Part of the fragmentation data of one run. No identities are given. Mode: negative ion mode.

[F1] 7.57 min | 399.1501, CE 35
strong (>30%): 353.2067
medium (5-30%): 330.9233 354.6935
weak (<5%): 237.2150 270.1770 281.9203 306.1081 325.1287 355.9320 371.9682 377.8670 380.9856

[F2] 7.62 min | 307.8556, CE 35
strong (>30%): 263.8120
weak (<5%): 145.0458 163.0868 217.8863 235.7482 261.0958 262.0233 290.1105

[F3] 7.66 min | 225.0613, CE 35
strong (>30%): 178.9491
medium (5-30%): 180.8510 206.9921
weak (<5%): 86.9425 166.8096 181.7914 197.7734

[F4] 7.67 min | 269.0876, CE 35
strong (>30%): 223.0800
medium (5-30%): 225.0412
weak (<5%): 149.0914 181.0749 182.9487 197.1269 201.1005 225.9313 250.9189

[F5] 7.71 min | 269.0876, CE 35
strong (>30%): 223.0636
medium (5-30%): 201.1343 225.0257 251.0614
weak (<5%): 117.0806 148.9935 150.8649 162.8750 180.9611 184.9971 196.8360 226.1768 227.0605

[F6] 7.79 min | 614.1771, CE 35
strong (>30%): 436.0538 523.9391 526.8810 591.1506 604.7315
medium (5-30%): 524.9216 525.8025 570.0759 570.8691 606.3865

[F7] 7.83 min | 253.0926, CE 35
strong (>30%): 207.0637
weak (<5%): 119.1432 122.9806 163.0289 186.1052 205.1667 208.8727 217.7879 234.9292

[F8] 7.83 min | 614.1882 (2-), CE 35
strong (>30%): 306.0344 425.8972 455.1448 525.7214 529.9485 567.6236 569.9604
medium (5-30%): 471.0672 525.0589 1120.1105

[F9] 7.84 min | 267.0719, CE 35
strong (>30%): 221.0407 223.0132
medium (5-30%): 113.1001 160.9531 203.9701 207.2582 248.9796
weak (<5%): 141.1391 147.0141 222.2247 223.9001 224.9730 231.0582

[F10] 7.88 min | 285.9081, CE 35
strong (>30%): 239.8865
weak (<5%): 153.1977 198.0035 240.9333 242.0829 268.0174

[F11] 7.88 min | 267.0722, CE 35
strong (>30%): 221.0211
medium (5-30%): 152.8535 161.1221 176.0968 222.9750 237.0499
weak (<5%): 114.0116 192.8284 238.9618 247.1937

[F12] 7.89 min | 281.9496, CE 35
strong (>30%): 236.0073
medium (5-30%): 238.1034
weak (<5%): 107.8442 263.9868 267.3359

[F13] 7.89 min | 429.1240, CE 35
strong (>30%): 383.1806
medium (5-30%): 384.8865 411.0181
weak (<5%): 255.1235 339.0938 341.1192 367.0550 383.9851 407.1675 407.9803 411.7506

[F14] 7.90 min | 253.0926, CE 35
strong (>30%): 206.9482
medium (5-30%): 208.8300
weak (<5%): 118.8974 147.0322 181.0674

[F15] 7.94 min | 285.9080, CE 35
strong (>30%): 239.9229
medium (5-30%): 241.9244
weak (<5%): 195.9754 197.8992 257.9333 265.2329 268.0429

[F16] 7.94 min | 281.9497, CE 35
strong (>30%): 235.8473
medium (5-30%): 238.0427
weak (<5%): 192.9646 220.0331 264.0037 268.1887

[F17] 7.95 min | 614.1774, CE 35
strong (>30%): 307.7925 467.7490 518.3387 525.4341 545.8202 569.3992 570.6641 599.9108
medium (5-30%): 360.8060 497.8152 524.4305 539.2034 555.1399 568.0179

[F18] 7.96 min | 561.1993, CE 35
strong (>30%): 500.0253 514.7639 516.0475 531.2851
medium (5-30%): 470.8466 487.0351 494.0767 516.8483 544.0047

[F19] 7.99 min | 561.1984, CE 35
strong (>30%): 472.9767 498.7100 514.7924 518.0084 530.7776
medium (5-30%): 325.8846 414.9494 470.8575 471.9694 504.6868

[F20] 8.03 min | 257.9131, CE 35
strong (>30%): 212.0477 239.0722 239.9918
medium (5-30%): 195.8364 211.1037 213.0783 214.0387
weak (<5%): 86.1233 136.9847 172.0537 172.8985 183.0335 189.9899 225.8927 242.9656

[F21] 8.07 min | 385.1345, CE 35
strong (>30%): 339.1427
weak (<5%): 311.0632 339.9008 341.9101 364.9240 367.0330 368.0273 383.0791

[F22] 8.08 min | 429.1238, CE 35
strong (>30%): 383.1547
medium (5-30%): 385.0843
weak (<5%): 331.0261 338.8637 341.2380 385.9354 406.1812

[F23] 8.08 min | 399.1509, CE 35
strong (>30%): 353.1975
medium (5-30%): 324.8675 339.2807 355.0855 357.1938
weak (<5%): 234.1364 254.8872 283.0910 293.1109 311.0136 336.1057 355.7946 381.4591

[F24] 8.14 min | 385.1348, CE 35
strong (>30%): 339.1684
weak (<5%): 149.1494 266.8804 341.1258 355.8035 366.9381

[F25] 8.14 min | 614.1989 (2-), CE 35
strong (>30%): 523.6611 526.8259 541.2549 545.7089 567.8018 592.8953 595.8470
medium (5-30%): 525.8624 590.5912

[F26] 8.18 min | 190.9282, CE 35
strong (>30%): 146.9440
weak (<5%): 127.1274 173.0448

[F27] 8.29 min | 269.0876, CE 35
strong (>30%): 223.0504
medium (5-30%): 225.0683 250.9143
weak (<5%): 149.0017 181.1957 183.1235 196.9784 200.9825 205.8544 206.9606 210.1781 224.1435 228.0727

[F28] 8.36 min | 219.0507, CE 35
strong (>30%): 173.0248
medium (5-30%): 85.0647 125.0529 160.1385 174.1777 175.0983 183.0626 190.9702 203.8587
weak (<5%): 133.1724 149.9874 180.8998 204.9476

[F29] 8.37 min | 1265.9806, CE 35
strong (>30%): 1105.7462

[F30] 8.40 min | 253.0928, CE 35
strong (>30%): 206.9791
weak (<5%): 109.0251 163.1120 209.0105 235.1314

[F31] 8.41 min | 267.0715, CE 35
strong (>30%): 221.0239 223.0055 248.9987
medium (5-30%): 137.1208 142.9924 153.0211 161.1568 178.9770 195.0524 240.1917 249.9008
weak (<5%): 87.0523 193.1434 198.9495 204.1282 222.0115 237.2068

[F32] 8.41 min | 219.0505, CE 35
strong (>30%): 173.1230 200.9704
medium (5-30%): 97.0469 146.8549 174.9599 186.8479 191.2136
weak (<5%): 83.0654 131.0773 150.9413 158.8100 175.7925 181.0580 182.9958 203.9305

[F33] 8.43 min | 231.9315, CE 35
strong (>30%): 187.8692
weak (<5%): 162.9818 216.0478

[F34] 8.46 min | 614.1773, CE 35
strong (>30%): 328.7786 507.5903 524.0375 544.8688 546.0746 567.8010 568.8651 590.4952 596.9826
medium (5-30%): 369.8812 567.1844 596.2998

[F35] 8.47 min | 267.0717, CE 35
strong (>30%): 221.0039
medium (5-30%): 144.1499 152.9769 160.8426 222.7977 247.0462 249.0114
weak (<5%): 192.9711 225.1459 238.9230

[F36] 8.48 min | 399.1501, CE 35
strong (>30%): 353.2775
medium (5-30%): 263.2590 311.8721 324.9149 343.1428 354.7695
weak (<5%): 253.0049 307.1551 326.8113 327.9109 371.1968 376.7036 380.9820 383.1761

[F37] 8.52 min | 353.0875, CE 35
strong (>30%): 262.8563 307.1224
medium (5-30%): 190.9966 218.8393 263.8327 264.9180 308.8705
weak (<5%): 163.0872 239.2298 265.9737 280.1540 280.7989 294.8907 335.8587

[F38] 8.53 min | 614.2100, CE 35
strong (>30%): 467.9536 523.8192 526.7955 591.1789
medium (5-30%): 321.0546 336.8613 412.2278 426.4045 583.7032

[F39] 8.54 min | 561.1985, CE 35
strong (>30%): 283.2714 441.7225 462.0277 469.7890 470.9753 499.9696 504.7560 517.7680 530.8444 542.9886
medium (5-30%): 515.9687 543.8223

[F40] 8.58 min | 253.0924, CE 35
strong (>30%): 207.0563
weak (<5%): 162.9026 207.8891 208.9342 236.2245

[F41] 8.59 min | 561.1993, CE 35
strong (>30%): 192.9551 487.3904 500.0511 514.8004 515.9380 543.9164
medium (5-30%): 414.9403 471.1463 473.2749 493.6628 498.8019 529.4498 542.8857 551.7870

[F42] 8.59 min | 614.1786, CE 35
strong (>30%): 508.6609 523.9200 525.3068 568.9149 605.0561
medium (5-30%): 482.1829 567.7053 570.2709 597.2021

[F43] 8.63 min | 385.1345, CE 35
strong (>30%): 339.1808
medium (5-30%): 366.8624
weak (<5%): 237.0542 299.7727 340.1223 348.4235 356.6681 371.1897

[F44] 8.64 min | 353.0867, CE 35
strong (>30%): 262.8991 307.0211
medium (5-30%): 264.9832 308.8120
weak (<5%): 190.8788 207.0832 218.9341 221.0372 223.0589 269.3379 280.8353 307.7704 334.7934

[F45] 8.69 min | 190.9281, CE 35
strong (>30%): 146.8299
weak (<5%): 102.9124 110.9141

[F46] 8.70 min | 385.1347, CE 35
strong (>30%): 339.1264
medium (5-30%): 367.0385
weak (<5%): 294.8999 297.2698 319.1867 341.3028 357.7743 371.1169

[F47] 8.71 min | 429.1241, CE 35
strong (>30%): 383.0298
medium (5-30%): 221.0949 385.7162 411.0797
weak (<5%): 339.0065 340.9320 356.2945 366.0070 384.0021

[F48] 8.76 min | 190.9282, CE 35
strong (>30%): 146.8457
weak (<5%): 173.0881

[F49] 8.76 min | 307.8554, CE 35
strong (>30%): 263.7872
medium (5-30%): 261.0178
weak (<5%): 161.0987 163.0552 192.8428 195.0285 217.8370 262.0505 289.9955

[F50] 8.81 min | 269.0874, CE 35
strong (>30%): 223.0455
medium (5-30%): 224.8910 250.8943
weak (<5%): 149.0659 182.8142 197.0135 201.1898 209.1801 225.7828 226.9411

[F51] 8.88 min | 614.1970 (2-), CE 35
strong (>30%): 467.7391 523.8391 525.7925 551.8334 555.5896 585.7843 590.8810
medium (5-30%): 307.9317 540.7551 565.6246 567.3879 568.8898

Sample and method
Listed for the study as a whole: Petroselinum crispum, blank sample
Acquired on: LTQ-FT (Thermo Fisher Scientific)
Sample: treatment: cultivation shelf grown; cultivar: Paramount; tissue: shoot
Title: LC-MS analysis of parsley
